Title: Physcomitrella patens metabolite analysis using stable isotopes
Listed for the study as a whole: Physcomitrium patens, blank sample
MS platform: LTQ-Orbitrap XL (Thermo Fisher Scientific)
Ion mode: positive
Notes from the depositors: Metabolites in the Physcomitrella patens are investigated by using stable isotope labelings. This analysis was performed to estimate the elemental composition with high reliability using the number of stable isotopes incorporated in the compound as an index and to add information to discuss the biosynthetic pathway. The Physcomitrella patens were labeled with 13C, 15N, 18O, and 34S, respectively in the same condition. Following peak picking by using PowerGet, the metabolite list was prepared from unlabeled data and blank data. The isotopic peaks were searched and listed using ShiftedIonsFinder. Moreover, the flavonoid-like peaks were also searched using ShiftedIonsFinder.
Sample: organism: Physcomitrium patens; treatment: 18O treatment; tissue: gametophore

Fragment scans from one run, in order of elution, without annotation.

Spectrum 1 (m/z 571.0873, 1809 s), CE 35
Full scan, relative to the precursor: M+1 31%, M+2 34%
419.119 Th / 999
393.205 Th / 272
420.158 Th / 211
421.141 Th / 153
435.206 Th / 53
394.200 Th / 49
529.089 Th / 43
395.141 Th / 39

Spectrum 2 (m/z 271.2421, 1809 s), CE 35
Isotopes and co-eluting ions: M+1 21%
215.167 Th / 999
229.196 Th / 894
175.145 Th / 385
201.204 Th / 294
109.084 Th / 225
187.154 Th / 167
121.112 Th / 164
149.178 Th / 149
119.131 Th / 147
163.111 Th / 129
133.098 Th / 117
189.174 Th / 113
95.047 Th / 109
243.260 Th / 96

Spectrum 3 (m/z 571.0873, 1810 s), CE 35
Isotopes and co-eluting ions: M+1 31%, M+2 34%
421.128 Th / 999
419.060 Th / 763
420.124 Th / 537
393.120 Th / 260
395.182 Th / 253
422.120 Th / 167
394.293 Th / 155
437.172 Th / 127
447.143 Th / 105
531.134 Th / 70
436.227 Th / 44
555.151 Th / 43
396.242 Th / 40
435.148 Th / 40

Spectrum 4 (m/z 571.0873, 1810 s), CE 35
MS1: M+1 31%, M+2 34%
419.112 Th / 999
420.089 Th / 755
421.131 Th / 580
393.079 Th / 279
394.126 Th / 186
395.252 Th / 138
435.184 Th / 66
437.141 Th / 53
436.199 Th / 48
530.180 Th / 45
531.239 Th / 40

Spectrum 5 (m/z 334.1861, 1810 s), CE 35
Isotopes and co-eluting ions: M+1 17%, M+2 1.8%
278.049 Th / 999
244.253 Th / 521

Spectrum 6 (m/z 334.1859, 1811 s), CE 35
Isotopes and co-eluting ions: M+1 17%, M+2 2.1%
278.019 Th / 999
244.148 Th / 463
279.050 Th / 40

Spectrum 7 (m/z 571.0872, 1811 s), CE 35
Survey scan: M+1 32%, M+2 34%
419.106 Th / 999
393.175 Th / 232
420.163 Th / 203
394.289 Th / 55
435.090 Th / 51
529.071 Th / 40

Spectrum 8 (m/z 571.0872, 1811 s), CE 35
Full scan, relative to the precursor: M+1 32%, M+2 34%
421.182 Th / 999
419.098 Th / 664
420.125 Th / 360
395.187 Th / 290
393.087 Th / 179
422.142 Th / 134
447.173 Th / 123
437.187 Th / 121
394.168 Th / 100
531.247 Th / 52
555.205 Th / 45
545.070 Th / 40
396.189 Th / 36
435.115 Th / 35

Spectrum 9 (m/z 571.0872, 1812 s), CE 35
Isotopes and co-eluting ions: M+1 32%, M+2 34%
419.143 Th / 999
420.098 Th / 632
421.113 Th / 455
393.094 Th / 270
394.156 Th / 156
395.156 Th / 102
435.151 Th / 63
437.108 Th / 47
436.188 Th / 40
531.164 Th / 36
287.132 Th / 33

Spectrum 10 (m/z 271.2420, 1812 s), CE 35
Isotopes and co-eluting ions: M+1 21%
215.204 Th / 999
229.163 Th / 896
175.110 Th / 390
161.104 Th / 346
201.231 Th / 266
109.125 Th / 224
149.167 Th / 177
253.148 Th / 162
121.092 Th / 150
187.116 Th / 150
243.186 Th / 127
147.128 Th / 126
189.114 Th / 124
173.094 Th / 114

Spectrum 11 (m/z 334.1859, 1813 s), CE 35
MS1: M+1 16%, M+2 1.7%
278.061 Th / 999
244.182 Th / 478
279.099 Th / 56

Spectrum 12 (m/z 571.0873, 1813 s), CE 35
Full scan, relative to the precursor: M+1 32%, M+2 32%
419.123 Th / 999
393.124 Th / 257
420.115 Th / 229
394.172 Th / 57
435.173 Th / 49
529.135 Th / 43

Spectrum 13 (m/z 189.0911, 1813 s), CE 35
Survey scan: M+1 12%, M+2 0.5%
161.085 Th / 999
171.093 Th / 741
107.063 Th / 175
145.052 Th / 137
143.162 Th / 91
105.020 Th / 87
121.043 Th / 82
147.132 Th / 41
95.098 Th / 39
133.068 Th / 30

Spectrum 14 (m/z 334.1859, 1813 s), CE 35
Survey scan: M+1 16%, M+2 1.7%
279.103 Th / 999
245.161 Th / 476
278.088 Th / 374
244.147 Th / 163

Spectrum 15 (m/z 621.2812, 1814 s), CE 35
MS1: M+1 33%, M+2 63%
603.280 Th / 999
593.253 Th / 588
602.348 Th / 283
458.190 Th / 224
456.164 Th / 182
601.158 Th / 168
592.365 Th / 147
575.265 Th / 110
457.239 Th / 84
472.166 Th / 76
484.218 Th / 73
466.202 Th / 63
440.273 Th / 60
438.235 Th / 53

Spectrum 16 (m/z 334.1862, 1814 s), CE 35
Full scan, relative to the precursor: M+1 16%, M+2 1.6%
278.093 Th / 999
244.131 Th / 485
279.089 Th / 46
245.192 Th / 35

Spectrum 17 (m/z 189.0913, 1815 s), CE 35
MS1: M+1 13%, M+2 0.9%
161.109 Th / 999
171.103 Th / 721
107.031 Th / 179
145.184 Th / 144
143.176 Th / 88
121.102 Th / 88
105.031 Th / 78
95.038 Th / 40
147.089 Th / 38
133.089 Th / 36

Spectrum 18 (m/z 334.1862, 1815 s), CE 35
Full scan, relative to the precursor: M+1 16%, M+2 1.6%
279.074 Th / 999
278.238 Th / 543
245.261 Th / 520
244.128 Th / 205

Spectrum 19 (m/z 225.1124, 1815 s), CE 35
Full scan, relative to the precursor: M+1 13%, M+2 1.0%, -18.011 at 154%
206.870 Th / 999
209.077 Th / 462
188.979 Th / 176
206.002 Th / 114
211.024 Th / 44

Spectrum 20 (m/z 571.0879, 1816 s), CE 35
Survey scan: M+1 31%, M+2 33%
419.108 Th / 999
393.140 Th / 227
420.202 Th / 201
435.123 Th / 49
394.120 Th / 49
529.103 Th / 42

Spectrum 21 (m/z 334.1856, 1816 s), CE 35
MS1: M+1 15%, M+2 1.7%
278.056 Th / 999
244.137 Th / 483
279.049 Th / 44

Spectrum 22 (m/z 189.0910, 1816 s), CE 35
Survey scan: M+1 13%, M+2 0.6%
161.100 Th / 999
171.121 Th / 767
107.001 Th / 190
145.096 Th / 143
143.170 Th / 94
121.038 Th / 91
105.029 Th / 91
147.039 Th / 51
95.034 Th / 48
133.034 Th / 31

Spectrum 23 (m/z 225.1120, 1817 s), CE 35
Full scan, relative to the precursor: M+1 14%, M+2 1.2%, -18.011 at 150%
206.936 Th / 999
209.027 Th / 514
188.899 Th / 208
206.259 Th / 135
211.016 Th / 72

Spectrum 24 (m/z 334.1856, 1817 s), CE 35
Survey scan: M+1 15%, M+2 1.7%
279.175 Th / 999
245.165 Th / 494
278.060 Th / 362
244.158 Th / 190
317.208 Th / 38

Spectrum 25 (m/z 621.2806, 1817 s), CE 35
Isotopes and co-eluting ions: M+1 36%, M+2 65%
603.233 Th / 999
593.255 Th / 524
602.237 Th / 275
458.300 Th / 211
601.211 Th / 154
456.236 Th / 153
592.323 Th / 152
575.293 Th / 92
484.149 Th / 76
457.237 Th / 63
472.261 Th / 56
440.252 Th / 53
438.222 Th / 52
466.243 Th / 50

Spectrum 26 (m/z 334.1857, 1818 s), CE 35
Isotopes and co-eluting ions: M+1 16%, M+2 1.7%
278.099 Th / 999
244.081 Th / 465
279.174 Th / 53
245.255 Th / 36

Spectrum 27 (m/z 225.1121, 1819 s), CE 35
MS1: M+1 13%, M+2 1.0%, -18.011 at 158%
206.803 Th / 999
209.076 Th / 612
189.143 Th / 145
211.082 Th / 66
208.127 Th / 31

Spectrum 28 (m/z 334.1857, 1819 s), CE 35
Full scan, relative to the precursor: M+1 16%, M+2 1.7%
279.040 Th / 999
245.147 Th / 499
278.092 Th / 412
244.149 Th / 198
317.119 Th / 83

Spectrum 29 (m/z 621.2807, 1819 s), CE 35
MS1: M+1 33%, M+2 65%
603.285 Th / 999
602.474 Th / 475
593.267 Th / 446
592.493 Th / 219
458.252 Th / 192
601.259 Th / 171
456.300 Th / 152
575.302 Th / 113
457.424 Th / 101
466.244 Th / 66
484.299 Th / 59
472.299 Th / 52
438.247 Th / 51
440.273 Th / 48

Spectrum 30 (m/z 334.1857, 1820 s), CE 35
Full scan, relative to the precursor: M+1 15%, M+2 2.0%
278.023 Th / 999
244.172 Th / 497
279.017 Th / 70

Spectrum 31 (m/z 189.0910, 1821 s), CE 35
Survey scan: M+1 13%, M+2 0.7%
161.077 Th / 999
171.101 Th / 728
107.046 Th / 177
145.142 Th / 130
143.114 Th / 90
105.058 Th / 84
121.110 Th / 80
147.084 Th / 53
95.034 Th / 42
133.070 Th / 36

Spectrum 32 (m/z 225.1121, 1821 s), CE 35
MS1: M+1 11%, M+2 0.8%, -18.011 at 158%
209.008 Th / 999
206.824 Th / 878
188.942 Th / 129
211.066 Th / 100
183.949 Th / 45
178.904 Th / 35

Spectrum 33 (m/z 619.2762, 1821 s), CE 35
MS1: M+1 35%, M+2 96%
601.205 Th / 999
591.189 Th / 347
456.224 Th / 225
573.247 Th / 97
438.210 Th / 66
464.219 Th / 53
482.177 Th / 51
428.229 Th / 38
398.227 Th / 38
470.150 Th / 32

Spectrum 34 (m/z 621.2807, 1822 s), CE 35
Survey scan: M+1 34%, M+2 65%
603.239 Th / 999
593.201 Th / 422
602.417 Th / 185
458.184 Th / 181
601.237 Th / 139
456.187 Th / 126
575.182 Th / 110
592.331 Th / 74
466.288 Th / 56
484.162 Th / 46
457.160 Th / 41
438.311 Th / 41
440.251 Th / 40
472.183 Th / 37

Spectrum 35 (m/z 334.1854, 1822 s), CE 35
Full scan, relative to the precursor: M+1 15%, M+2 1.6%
278.034 Th / 999
244.171 Th / 483
279.129 Th / 58

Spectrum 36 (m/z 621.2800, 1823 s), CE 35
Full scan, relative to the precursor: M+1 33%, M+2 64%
603.254 Th / 999
593.272 Th / 333
602.220 Th / 317
458.234 Th / 159
592.501 Th / 147
601.190 Th / 131
456.163 Th / 128
575.302 Th / 79
457.324 Th / 66
466.226 Th / 50
484.291 Th / 43
438.252 Th / 41
440.255 Th / 37

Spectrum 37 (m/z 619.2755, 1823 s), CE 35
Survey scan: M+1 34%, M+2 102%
601.218 Th / 999
591.145 Th / 318
456.198 Th / 209
573.291 Th / 78
438.214 Th / 62
464.312 Th / 46
428.221 Th / 34
482.188 Th / 31

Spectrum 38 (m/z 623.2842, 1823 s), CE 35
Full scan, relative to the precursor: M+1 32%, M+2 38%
605.204 Th / 999
604.402 Th / 457
595.242 Th / 383
603.300 Th / 280
458.241 Th / 216
594.372 Th / 174
440.230 Th / 72
577.269 Th / 70
602.368 Th / 56
459.208 Th / 56
460.233 Th / 53
468.295 Th / 50
486.304 Th / 46
457.353 Th / 44

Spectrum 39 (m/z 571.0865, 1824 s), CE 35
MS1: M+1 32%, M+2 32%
419.128 Th / 999
393.152 Th / 251
420.109 Th / 197
435.096 Th / 59
394.133 Th / 48
445.141 Th / 42
529.167 Th / 35
287.167 Th / 30

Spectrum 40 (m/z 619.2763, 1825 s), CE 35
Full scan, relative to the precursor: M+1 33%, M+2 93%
601.162 Th / 999
591.181 Th / 318
602.228 Th / 309
456.241 Th / 200
592.314 Th / 97
573.221 Th / 79
464.176 Th / 55
438.162 Th / 51
457.188 Th / 48
482.066 Th / 46
398.203 Th / 41
428.274 Th / 32

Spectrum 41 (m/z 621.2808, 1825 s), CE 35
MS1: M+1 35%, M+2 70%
603.223 Th / 999
602.356 Th / 362
593.234 Th / 319
592.316 Th / 143
601.238 Th / 133
458.334 Th / 121
456.260 Th / 93
575.356 Th / 83
457.390 Th / 75
466.186 Th / 58
484.253 Th / 40
440.389 Th / 38
438.172 Th / 34
400.310 Th / 31

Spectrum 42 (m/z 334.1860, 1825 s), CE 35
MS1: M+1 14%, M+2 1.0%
278.062 Th / 999
244.136 Th / 469

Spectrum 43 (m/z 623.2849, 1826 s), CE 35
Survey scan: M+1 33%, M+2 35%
605.243 Th / 999
595.229 Th / 320
603.208 Th / 232
604.425 Th / 227
458.236 Th / 157
594.456 Th / 90
577.397 Th / 57
460.263 Th / 46
468.268 Th / 37
486.282 Th / 36
440.260 Th / 35

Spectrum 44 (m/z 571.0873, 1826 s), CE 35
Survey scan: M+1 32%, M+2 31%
419.130 Th / 999
393.092 Th / 239
420.146 Th / 199
445.093 Th / 59
435.038 Th / 55
394.186 Th / 51
553.029 Th / 43
529.034 Th / 39
287.090 Th / 33

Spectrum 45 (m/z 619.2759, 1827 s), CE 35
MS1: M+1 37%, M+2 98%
601.203 Th / 999
591.186 Th / 307
602.219 Th / 283
456.172 Th / 188
592.266 Th / 87
573.320 Th / 72
438.259 Th / 56
482.241 Th / 48
457.290 Th / 43
464.161 Th / 41
398.171 Th / 33

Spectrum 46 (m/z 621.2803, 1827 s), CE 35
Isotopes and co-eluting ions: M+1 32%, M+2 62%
603.297 Th / 999
602.657 Th / 523
593.402 Th / 316
458.200 Th / 158
592.650 Th / 155
601.162 Th / 147
456.198 Th / 111
575.281 Th / 80
484.222 Th / 60
466.197 Th / 57
457.416 Th / 55
438.188 Th / 45
440.276 Th / 42
400.278 Th / 36

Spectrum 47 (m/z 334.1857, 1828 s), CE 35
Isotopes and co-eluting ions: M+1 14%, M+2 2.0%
278.062 Th / 999
244.206 Th / 514

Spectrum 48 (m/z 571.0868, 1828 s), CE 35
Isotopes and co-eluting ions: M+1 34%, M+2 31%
419.103 Th / 999
393.128 Th / 202
420.146 Th / 197
445.061 Th / 123
435.133 Th / 48
553.132 Th / 47
394.116 Th / 42
529.049 Th / 37
446.133 Th / 34
287.146 Th / 33

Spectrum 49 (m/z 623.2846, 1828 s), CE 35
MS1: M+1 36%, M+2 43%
605.255 Th / 999
595.266 Th / 272
603.203 Th / 238
604.600 Th / 149
458.192 Th / 130
594.657 Th / 63
577.342 Th / 51
440.198 Th / 46
486.311 Th / 43
460.196 Th / 39
468.219 Th / 36
474.073 Th / 33
400.285 Th / 30

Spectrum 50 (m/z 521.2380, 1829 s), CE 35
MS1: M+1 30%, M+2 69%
255.221 Th / 999
503.224 Th / 119
273.137 Th / 106
256.217 Th / 92
485.191 Th / 52
173.186 Th / 43
502.434 Th / 35
199.216 Th / 33
315.243 Th / 31
477.254 Th / 31

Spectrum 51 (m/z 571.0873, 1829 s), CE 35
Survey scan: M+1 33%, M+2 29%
419.119 Th / 999
445.065 Th / 327
420.152 Th / 191
393.125 Th / 155
553.132 Th / 95
446.193 Th / 75
287.080 Th / 53
435.119 Th / 36
394.151 Th / 34

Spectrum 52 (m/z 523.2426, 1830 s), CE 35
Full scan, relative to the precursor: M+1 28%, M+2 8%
255.186 Th / 999
256.178 Th / 164
275.284 Th / 111
505.295 Th / 91
257.203 Th / 62
503.307 Th / 54
504.212 Th / 48
173.195 Th / 43
198.979 Th / 39
273.207 Th / 39
479.284 Th / 34
317.209 Th / 33
487.300 Th / 32

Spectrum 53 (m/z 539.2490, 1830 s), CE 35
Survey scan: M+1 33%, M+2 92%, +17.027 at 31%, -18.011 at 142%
207.169 Th / 999
197.083 Th / 949
455.251 Th / 826
291.115 Th / 518
273.227 Th / 471
189.157 Th / 414
521.250 Th / 254
179.138 Th / 123
445.071 Th / 116
255.273 Th / 95
495.217 Th / 74
231.133 Th / 71
503.214 Th / 61
161.167 Th / 50

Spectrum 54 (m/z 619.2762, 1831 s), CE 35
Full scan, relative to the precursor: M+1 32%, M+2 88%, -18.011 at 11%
601.199 Th / 999
591.189 Th / 338
456.169 Th / 162
482.204 Th / 78
573.239 Th / 56
438.157 Th / 53
398.261 Th / 39
464.199 Th / 39

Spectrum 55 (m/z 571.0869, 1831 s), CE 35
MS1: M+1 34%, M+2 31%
419.137 Th / 999
445.157 Th / 690
421.127 Th / 241
447.095 Th / 216
420.135 Th / 214
446.167 Th / 179
553.067 Th / 159
287.211 Th / 84
393.161 Th / 70
554.127 Th / 58
555.202 Th / 56
497.167 Th / 31

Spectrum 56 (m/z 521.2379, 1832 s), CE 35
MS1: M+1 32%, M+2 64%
255.222 Th / 999
273.222 Th / 141
503.276 Th / 140
485.234 Th / 50
315.299 Th / 43
477.373 Th / 38
199.213 Th / 33

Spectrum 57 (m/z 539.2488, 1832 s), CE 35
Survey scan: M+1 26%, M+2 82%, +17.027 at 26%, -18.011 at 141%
197.078 Th / 999
207.238 Th / 973
455.213 Th / 776
273.192 Th / 624
291.240 Th / 549
189.203 Th / 467
521.071 Th / 319
445.067 Th / 137
503.262 Th / 89
231.092 Th / 87
495.177 Th / 86
255.275 Th / 71
437.211 Th / 55
409.255 Th / 47

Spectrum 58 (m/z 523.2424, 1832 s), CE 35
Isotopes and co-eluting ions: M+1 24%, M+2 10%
255.222 Th / 999
275.216 Th / 140
505.362 Th / 93
256.199 Th / 84
257.266 Th / 56
503.253 Th / 51
504.494 Th / 46
199.206 Th / 42
173.185 Th / 39
479.386 Th / 39

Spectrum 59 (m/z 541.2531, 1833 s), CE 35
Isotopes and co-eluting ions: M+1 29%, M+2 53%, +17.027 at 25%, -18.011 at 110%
457.153 Th / 999
199.081 Th / 993
209.209 Th / 949
293.068 Th / 428
523.130 Th / 379
273.122 Th / 303
275.281 Th / 280
191.143 Th / 251
189.190 Th / 185
447.148 Th / 181
207.210 Th / 133
197.095 Th / 112
497.302 Th / 103
521.231 Th / 98

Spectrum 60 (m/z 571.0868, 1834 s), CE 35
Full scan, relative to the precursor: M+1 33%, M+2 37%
419.130 Th / 999
445.109 Th / 784
421.192 Th / 257
420.159 Th / 249
447.173 Th / 236
446.179 Th / 222
553.141 Th / 202
287.114 Th / 105
554.161 Th / 56
555.261 Th / 54
497.151 Th / 43
286.132 Th / 38
